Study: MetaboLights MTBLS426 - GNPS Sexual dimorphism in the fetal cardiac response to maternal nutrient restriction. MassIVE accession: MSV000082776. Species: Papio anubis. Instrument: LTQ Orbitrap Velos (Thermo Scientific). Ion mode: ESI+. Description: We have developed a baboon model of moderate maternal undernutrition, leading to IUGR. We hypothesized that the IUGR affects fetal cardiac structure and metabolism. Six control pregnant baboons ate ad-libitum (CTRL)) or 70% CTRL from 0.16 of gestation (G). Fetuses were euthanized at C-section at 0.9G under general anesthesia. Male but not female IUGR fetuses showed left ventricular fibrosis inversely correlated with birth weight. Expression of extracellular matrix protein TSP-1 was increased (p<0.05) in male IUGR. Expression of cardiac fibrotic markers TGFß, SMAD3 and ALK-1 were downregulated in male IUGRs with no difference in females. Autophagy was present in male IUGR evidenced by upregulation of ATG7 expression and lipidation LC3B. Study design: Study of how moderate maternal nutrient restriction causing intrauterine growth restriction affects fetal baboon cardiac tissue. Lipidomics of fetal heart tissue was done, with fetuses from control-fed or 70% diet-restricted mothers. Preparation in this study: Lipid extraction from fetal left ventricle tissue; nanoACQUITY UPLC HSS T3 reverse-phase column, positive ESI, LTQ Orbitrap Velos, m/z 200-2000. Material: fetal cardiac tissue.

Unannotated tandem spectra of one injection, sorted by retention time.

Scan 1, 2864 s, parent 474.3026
289.139 55
343.891 25
345.136 509
401.223 149
456.068 39
457.343 1000

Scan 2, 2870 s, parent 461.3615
83.052 114
85.074 522
97.103 42
99.051 561
113.144 52
141.070 1000
148.981 151
155.100 527
166.983 85
289.124 960
303.176 674
307.217 738
321.259 628
443.470 44

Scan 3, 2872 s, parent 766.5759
183.990 401
267.156 79
341.316 87
526.515 42
625.600 1000
707.492 203
723.632 21
748.558 25
749.586 59

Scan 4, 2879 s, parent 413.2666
129.113 21
170.981 68
189.149 30
223.093 37
231.183 27
249.256 24
255.255 28
268.257 60
269.249 53
273.172 37
283.203 62
295.354 20
301.189 1000
302.277 144
311.276 26
313.266 59
340.956 29
353.370 57
369.336 23
381.326 21
395.339 554
396.271 109
400.841 62

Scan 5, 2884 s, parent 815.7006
183.956 1000
185.015 32
185.799 22
422.102 28
465.434 39
544.533 54
545.231 97
619.358 25
623.615 27
628.779 28
629.661 31
630.620 349
657.715 26
703.098 30
717.709 109
723.197 33
727.699 27
728.469 23
730.578 27
755.588 36
756.636 200
757.683 156
771.875 25
773.890 25
779.768 56
794.643 35
797.830 357
798.722 29

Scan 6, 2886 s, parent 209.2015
113.152 37
121.107 46
135.109 41
149.074 416
151.051 90
153.098 39
167.110 376
168.004 31
191.204 1000
191.848 39

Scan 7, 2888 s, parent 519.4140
166.153 60
232.863 63
235.138 131
287.281 77
371.178 71
391.792 78
397.171 119
417.447 75
434.471 147
435.393 119
437.528 94
445.448 223
457.536 108
459.284 58
460.789 194
462.042 147
473.362 63
475.724 69
477.390 150
483.864 129
484.585 66
491.662 73
497.168 270
498.139 70
501.462 1000
502.536 392
503.344 97
505.457 156

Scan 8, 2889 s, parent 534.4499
133.023 91
295.893 91
336.340 48
375.244 79
377.463 70
402.273 67
404.054 258
408.477 55
430.079 81
439.388 78
447.388 74
449.449 164
452.153 52
461.544 78
463.413 80
474.311 386
475.332 135
477.246 188
485.505 163
490.371 49
493.384 51
499.391 379
506.671 92
514.337 97
516.458 1000
517.431 440
518.461 55
529.217 88

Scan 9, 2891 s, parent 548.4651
161.183 114
227.171 79
281.309 90
323.328 71
325.211 55
341.710 98
397.123 134
415.242 81
429.163 69
446.526 80
448.704 95
463.389 202
464.213 142
471.362 96
474.454 248
488.284 279
489.674 133
490.538 285
491.445 214
493.477 104
502.527 74
506.450 400
512.421 77
513.577 115
530.480 974
531.502 1000
539.323 164
540.223 537

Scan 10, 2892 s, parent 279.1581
120.100 39
149.117 189
167.096 288
205.092 1000
221.024 98
232.274 37
261.241 158
262.098 41

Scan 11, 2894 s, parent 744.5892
183.997 1000
185.076 43
461.318 27
463.367 22
465.302 24
480.490 20
503.476 27
504.484 41
603.591 320
604.213 27
621.681 73
646.736 27
647.686 21
660.199 20
719.307 41
723.262 54
723.967 28
726.980 33
727.822 50
735.987 50

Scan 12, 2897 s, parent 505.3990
209.060 47
297.184 55
311.665 100
315.215 47
333.385 48
361.375 125
367.411 72
373.732 79
377.310 66
389.267 93
392.378 72
393.246 89
417.363 51
423.010 50
431.375 131
445.381 572
447.332 189
449.494 47
454.292 82
459.422 50
461.341 51
463.462 260
469.479 154
477.497 69
487.410 1000
488.510 517
489.408 65
497.137 301

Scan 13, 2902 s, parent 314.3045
74.032 170
104.058 276
118.116 403
132.130 107
140.153 78
142.165 83
146.121 239
160.110 250
168.196 75
170.201 130
174.131 246
178.869 135
182.186 72
188.199 573
202.172 561
216.127 1000
217.007 55
230.168 929
240.244 115
254.243 221
255.143 71
258.316 506
268.327 371
270.181 72
294.341 117
296.237 350
297.287 502
314.302 856

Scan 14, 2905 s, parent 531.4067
111.037 68
167.128 27
185.175 27
255.287 20
273.198 381
291.193 275
345.273 1000
513.494 437

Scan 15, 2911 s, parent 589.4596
229.070 22
443.927 29
445.672 22
447.395 20
469.543 39
489.542 24
504.267 21
527.714 33
529.468 84
531.477 1000
553.539 44
561.451 76
571.572 321
572.596 51

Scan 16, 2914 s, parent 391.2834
71.046 124
113.060 261
148.977 1000
167.000 264
260.239 24
261.162 132
279.184 884
373.414 48

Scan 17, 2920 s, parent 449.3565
83.066 25
85.054 312
86.041 196
99.100 231
100.111 148
141.132 583
142.058 679
143.129 205
148.953 134
149.886 135
151.018 30
263.266 30
289.134 351
290.181 969
291.160 1000
307.189 66
308.271 202
309.251 290
349.368 43
353.369 28
383.403 29
389.335 46
413.417 29
421.414 23
423.406 84
431.339 342
432.410 42
440.304 30

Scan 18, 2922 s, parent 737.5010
184.021 343
184.979 112
387.268 142
418.341 260
455.192 119
480.426 163
493.585 195
497.053 145
533.587 132
553.483 176
565.529 190
566.267 139
613.839 115
615.965 111
639.478 375
650.613 129
662.692 117
666.966 385
677.824 330
679.687 1000
681.378 358
682.550 225
687.226 171
693.017 397
694.604 137
705.576 195
719.621 937
720.723 532

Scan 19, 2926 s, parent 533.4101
111.044 91
112.082 33
125.055 37
185.192 61
273.264 119
274.286 176
275.197 332
291.220 61
292.235 125
293.206 186
345.317 135
346.293 403
347.250 1000
365.429 26
475.276 28
476.654 22
477.410 44
491.341 24
497.941 48
514.622 38
515.492 632
516.571 95
525.004 80

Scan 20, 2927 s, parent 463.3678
99.020 474
100.124 259
141.186 616
142.140 627
155.158 416
156.149 604
157.158 146
165.027 77
183.060 88
279.270 92
289.166 249
290.229 744
291.174 831
295.198 470
304.221 690
305.302 989
308.365 288
309.341 255
323.379 243
333.100 77
343.381 69
351.287 795
363.284 75
405.485 83
417.503 73
445.460 1000
446.416 402
455.152 91

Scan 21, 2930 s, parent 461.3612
85.064 375
99.053 370
113.061 80
141.039 721
148.972 118
155.056 699
167.000 28
287.085 26
289.111 1000
303.139 758
307.199 409
321.194 266
443.506 25

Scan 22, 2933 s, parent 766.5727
183.984 1000
480.511 24
526.528 137
625.563 388
706.681 23
707.612 444
708.603 70
723.603 25
748.744 68
749.641 82

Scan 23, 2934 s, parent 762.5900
184.080 1000
185.057 234
186.068 61
577.654 234
621.673 126
646.459 21
661.108 22
664.705 21
682.474 35
703.676 32
705.005 21
719.669 40
743.371 32
744.546 81

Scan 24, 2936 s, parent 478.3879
191.184 60
245.121 54
268.253 58
283.293 44
289.357 48
313.369 53
323.262 61
337.284 44
376.360 61
377.990 49
381.397 67
389.368 67
393.202 61
407.461 50
415.285 54
419.308 185
420.440 63
432.327 82
433.494 1000
442.403 93
443.399 54
447.500 79
451.463 51
459.526 64
461.519 638
467.855 78
469.923 71
470.529 94

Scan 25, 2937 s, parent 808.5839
184.003 311
623.648 73
625.638 188
626.517 29
710.740 28
748.752 149
749.629 1000
750.660 158
751.358 26
790.590 67
791.558 26

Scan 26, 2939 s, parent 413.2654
129.157 34
131.121 21
171.013 80
189.048 58
241.262 21
255.245 42
283.253 34
301.171 1000
302.238 170
339.410 36
353.425 70
367.379 21
369.451 37
377.455 40
395.444 228
396.394 67

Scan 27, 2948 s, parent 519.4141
166.920 57
187.099 50
221.072 47
267.138 62
317.332 64
319.294 60
331.170 65
342.694 63
393.369 47
405.341 91
415.108 85
429.318 50
443.375 72
453.468 73
455.708 54
459.359 122
460.446 66
461.395 185
463.487 72
465.533 64
473.537 68
477.503 73
483.510 134
488.531 146
501.464 1000
502.510 355
503.662 42
509.948 57

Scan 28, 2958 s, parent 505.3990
141.023 59
238.233 38
267.298 26
274.159 41
275.221 27
285.332 55
287.323 58
293.358 44
295.171 30
298.172 34
317.263 52
335.073 54
359.060 41
363.396 97
387.342 38
403.425 130
408.880 75
439.420 55
445.122 101
447.378 100
449.349 30
462.513 46
469.747 230
470.803 154
487.460 1000
488.558 258
496.782 36
497.599 79

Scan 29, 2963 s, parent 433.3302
85.023 330
99.115 148
127.010 752
141.066 656
148.946 294
210.956 49
243.128 32
265.284 22
274.188 50
275.111 876
289.112 1000
293.222 297
307.268 195
318.972 30
321.022 103
322.899 88
345.271 57
349.303 21
351.389 24
361.172 63
373.330 43
375.375 36
377.254 39
390.332 20
415.401 335
416.377 109
425.235 21

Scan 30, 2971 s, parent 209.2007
107.119 141
135.176 285
139.061 153
149.103 738
151.172 81
152.180 45
167.092 1000
167.854 29
173.107 78
181.043 89
182.182 347

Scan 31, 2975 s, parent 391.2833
71.051 124
113.081 274
148.960 1000
166.976 233
261.004 160
278.222 37
279.164 948

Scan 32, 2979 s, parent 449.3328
86.106 199
87.114 56
99.081 319
100.131 196
141.014 1000
142.118 845
143.134 93
149.034 81
149.926 52
166.964 55
205.062 43
289.188 333
290.171 877
291.154 924
307.289 59
308.201 242
309.206 280
388.766 38
389.409 63
391.378 45
399.718 51
403.467 51
413.399 56
431.370 571
432.305 52
433.420 53
438.400 134
440.807 62

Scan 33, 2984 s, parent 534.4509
125.167 58
254.231 148
296.260 152
334.197 98
343.259 81
348.401 65
351.342 54
392.413 73
430.330 75
437.443 81
447.422 82
460.685 97
471.530 69
473.360 54
474.445 97
476.555 142
478.302 80
481.281 71
483.018 80
489.539 89
490.768 259
498.747 174
502.037 127
503.855 107
506.901 76
516.505 1000
517.513 429
525.810 159

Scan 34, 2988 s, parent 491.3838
203.127 59
239.146 38
245.173 46
261.187 35
264.300 55
270.320 165
291.242 37
293.324 42
340.185 52
353.244 44
390.665 60
401.725 44
413.384 82
417.494 124
418.171 38
428.019 36
429.497 45
431.352 135
433.380 279
435.224 52
438.336 115
453.461 226
455.494 44
463.703 100
467.424 70
473.505 1000
474.395 270
483.315 127

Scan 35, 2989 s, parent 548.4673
268.289 115
270.222 79
283.211 76
289.240 92
323.354 69
361.044 85
412.471 111
437.293 146
449.532 99
450.360 90
461.325 99
463.208 201
466.535 89
471.519 73
474.866 322
485.140 85
488.190 148
489.434 216
493.354 1000
495.373 209
502.689 108
506.494 166
507.535 113
512.516 114
513.478 80
530.565 776
531.448 503
540.231 360

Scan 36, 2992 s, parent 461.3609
83.092 40
85.061 336
99.076 340
113.129 98
141.072 726
149.019 196
155.069 623
289.219 1000
303.244 867
307.243 318
321.260 224
443.500 79

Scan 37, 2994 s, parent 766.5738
183.997 1000
480.455 29
526.379 65
625.676 413
643.425 35
651.723 25
679.591 40
706.967 61
707.628 349
708.831 24
748.640 42
749.697 87

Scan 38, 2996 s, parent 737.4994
184.082 507
186.066 124
345.305 212
413.251 103
425.293 202
473.290 144
480.531 170
517.508 145
531.347 165
540.596 126
549.499 96
551.433 95
608.581 106
613.698 119
639.692 684
650.715 270
653.437 195
661.815 192
677.351 101
678.655 839
679.561 1000
680.202 161
700.860 257
701.696 149
707.103 103
719.662 471
728.206 164
728.837 117

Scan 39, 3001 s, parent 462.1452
93.930 50
147.066 51
149.045 282
150.043 84
163.825 42
191.172 39
224.062 43
226.044 55
263.038 38
311.343 40
325.992 47
341.017 350
342.018 986
359.028 302
360.029 1000
421.080 41
430.088 364
445.336 46

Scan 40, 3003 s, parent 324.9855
109.126 119
181.140 25
184.171 23
193.231 36
195.103 61
197.241 31
200.949 32
205.073 84
211.235 55
212.158 81
225.261 32
237.271 37
250.271 53
257.301 46
261.298 37
263.077 40
265.215 336
267.276 119
269.243 46
281.050 78
284.129 69
289.358 313
289.987 56
296.350 56
307.355 1000
308.373 33

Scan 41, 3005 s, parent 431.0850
341.117 187
342.114 287
343.105 1000
359.066 57
360.073 73
361.070 244

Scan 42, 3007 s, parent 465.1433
102.958 83
109.100 126
111.115 66
149.045 245
162.878 65
187.779 69
225.057 77
282.751 85
293.328 74
306.213 66
342.016 217
343.016 429
344.015 966
360.030 212
361.026 405
362.025 1000
372.172 65
384.104 75
391.374 75
432.088 345

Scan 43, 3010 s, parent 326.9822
310.964 7
311.959 9
326.984 1000

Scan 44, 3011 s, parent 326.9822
99.023 45
111.138 29
133.120 240
134.979 34
164.991 75
169.036 43
174.978 116
177.096 87
182.969 32
187.100 97
195.107 33
199.153 36
208.875 55
223.211 76
231.078 49
247.108 33
249.142 51
251.047 1000
264.843 44
266.044 29
267.085 184
268.712 77
281.190 64
284.958 231
291.214 192
308.308 179
309.196 508
318.294 134

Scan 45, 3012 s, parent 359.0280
97.093 167
99.009 123
128.986 117
159.108 205
176.952 174
210.124 161
238.280 146
245.205 205
247.301 155
253.010 486
259.194 142
274.246 234
283.274 265
284.279 251
288.301 141
298.327 309
299.195 511
300.156 330
301.371 505
315.279 569
316.106 172
317.287 294
323.401 954
328.374 490
331.058 1000
340.404 350
342.283 681
342.977 583

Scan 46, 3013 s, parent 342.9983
73.069 29
185.136 60
227.039 36
243.201 62
245.067 30
259.261 24
283.339 390
284.190 25
285.091 177
309.351 55
311.258 35
324.793 148
325.951 560
327.083 1000
328.122 451

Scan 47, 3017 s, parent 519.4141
177.162 84
179.136 33
228.186 71
248.195 33
269.204 46
299.264 53
311.270 36
333.412 52
357.370 91
377.278 71
388.190 37
392.379 60
459.521 151
460.175 81
461.304 196
469.563 110
473.408 58
474.364 81
477.139 49
477.941 49
483.460 70
484.199 54
489.513 95
501.483 1000
502.333 177
504.422 66
510.386 115
510.988 251

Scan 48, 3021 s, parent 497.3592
284.987 86
295.202 68
311.316 84
325.314 101
329.303 102
343.158 142
357.344 124
367.376 55
371.173 49
377.400 72
383.250 85
397.411 58
411.087 50
412.120 109
415.220 59
419.503 65
431.436 52
437.454 112
439.460 69
441.448 60
449.313 111
451.404 63
478.778 188
479.481 1000
480.524 650
481.209 52
488.839 99
489.540 111

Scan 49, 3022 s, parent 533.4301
189.135 40
245.194 41
293.088 75
325.242 64
329.143 61
335.309 35
346.266 78
372.418 61
383.031 46
397.413 37
407.220 36
423.993 38
434.390 43
446.336 64
449.547 40
451.186 40
466.044 205
474.392 72
475.393 131
491.375 62
497.710 36
498.515 51
501.546 133
514.237 88
515.507 1000
516.444 136
524.937 340
525.549 59

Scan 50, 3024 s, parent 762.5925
183.966 1000
184.961 240
186.013 114
506.417 30
577.544 532
621.584 101
643.960 22
700.747 54
703.815 32
719.605 112
729.821 20
741.682 21
744.738 24
745.605 33
762.583 73

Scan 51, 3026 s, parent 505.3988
209.084 27
210.142 39
215.123 25
237.028 40
276.116 45
282.941 30
325.366 23
341.144 30
359.244 24
364.335 35
379.257 50
411.125 54
417.199 94
420.149 54
421.855 76
425.503 54
429.483 31
445.274 116
446.687 37
447.425 51
451.676 51
477.489 56
486.496 57
487.532 1000
488.581 300
489.575 35
490.539 60
497.006 354
